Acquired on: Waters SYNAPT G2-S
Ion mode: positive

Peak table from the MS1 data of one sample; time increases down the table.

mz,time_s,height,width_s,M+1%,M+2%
430.092,625,4.5e2,28,-,-
273.167,634,1.6e3,65,-,-
200.041,634,1.5e3,33,-,-
422.882,634,1.3e3,17,46,-
290.883,634,1.2e3,20,-,-
396.847,634,8.2e2,25,-,-
335.166,634,8.0e2,48,-,-
234.152,634,7.4e2,17,-,-
359.238,634,5.8e2,28,-,-
292.958,634,5.5e2,15,-,-
356.913,637,1.6e3,15,-,-
176.992,637,1.2e3,15,-,-
186.912,637,1.1e3,15,-,-
592.801,637,1.1e3,15,-,-
186.995,637,7.0e2,15,-,-
159.077,637,6.6e2,57,-,-
493.384,637,3.5e2,48,-,-
261.129,642,1.4e3,40,-,-
305.157,642,1.0e3,33,-,-
336.087,642,1.0e3,17,-,-
467.246,642,4.2e2,45,-,-
146.926,642,3.5e2,28,-,-
305.083,645,1.6e3,17,-,-
364.093,645,1.4e3,17,-,-
363.088,645,1.4e3,17,-,-
109.029,645,1.0e3,17,-,-
799.245,645,9.8e2,130,67,45
763.218,645,9.7e2,85,50,-
379.191,645,9.1e2,40,-,-
261.036,645,8.7e2,21,-,-
221.084,645,6.3e2,173,-,-
258.133,645,5.7e2,17,-,-
215.125,645,5.1e2,73,-,-
206.654,645,5.0e2,85,-,-
206.138,645,4.5e2,53,-,-
818.448,645,4.5e2,37,-,-
178.059,650,1.4e3,57,-,-
349.183,650,6.3e2,28,-,-
225.034,650,5.2e2,17,-,-
337.103,650,4.8e2,48,-,-
511.269,650,3.6e2,40,-,-
252.077,654,1.2e3,12,-,-
413.265,654,1.2e3,48,-,-
203.053,654,9.1e2,40,-,-
250.129,654,8.0e2,20,-,-
441.296,654,6.0e2,62,-,-
503.104,654,5.1e2,93,-,-
266.997,654,5.0e2,57,-,-
663.444,654,4.8e2,44,-,-
324.986,654,3.7e2,32,-,-
331.208,659,1.1e3,62,-,-
335.126,659,1.1e3,40,-,-
267.000,659,7.0e2,78,-,-
218.108,659,3.6e2,33,-,-
473.342,659,3.5e2,25,-,-
173.079,662,8.0e2,52,-,-
371.224,662,5.9e2,97,-,-
837.243,662,5.8e2,65,-,-
248.162,662,5.6e2,105,-,-
309.220,662,4.8e2,28,-,-
137.046,662,4.7e2,72,-,-
343.012,662,4.0e2,85,-,-
181.133,662,3.7e2,48,-,-
751.216,662,3.6e2,20,-,-
225.195,662,2.9e2,32,-,-
209.172,666,1.5e3,90,-,-
310.148,666,7.6e2,35,-,-
371.063,666,6.5e2,20,-,-
195.113,666,6.5e2,40,-,-
417.038,666,6.3e2,40,-,-
734.385,666,5.0e2,17,-,-
371.236,666,5.0e2,45,-,-
609.231,670,1.3e3,13,-,-
837.231,670,1.1e3,102,43,-
195.123,670,5.5e2,102,-,-
309.189,670,4.7e2,40,-,-
354.174,670,4.4e2,82,-,-
458.469,674,8.6e2,65,-,-
194.886,674,8.2e2,85,-,-
745.378,674,7.3e2,20,-,-
283.046,674,6.8e2,32,-,-
300.202,674,4.9e2,45,-,-
710.207,674,4.4e2,37,-,-
120.983,674,3.8e2,85,-,-
506.277,674,3.4e2,142,-,-
600.468,674,2.7e2,32,-,-
580.119,679,1.4e3,24,-,-
297.143,679,1.2e3,138,-,-
266.123,679,9.7e2,28,-,-
503.110,679,5.7e2,32,-,-
223.064,679,4.9e2,187,-,-
369.382,679,4.0e2,41,-,-
414.270,679,3.4e2,60,-,-
160.901,682,1.2e3,40,-,-
322.212,682,5.2e2,278,-,-
120.102,682,5.1e2,211,-,-
556.438,682,4.9e2,45,-,-
283.175,682,4.3e2,129,-,-
231.252,682,3.8e2,37,-,-
320.133,682,3.4e2,25,-,-
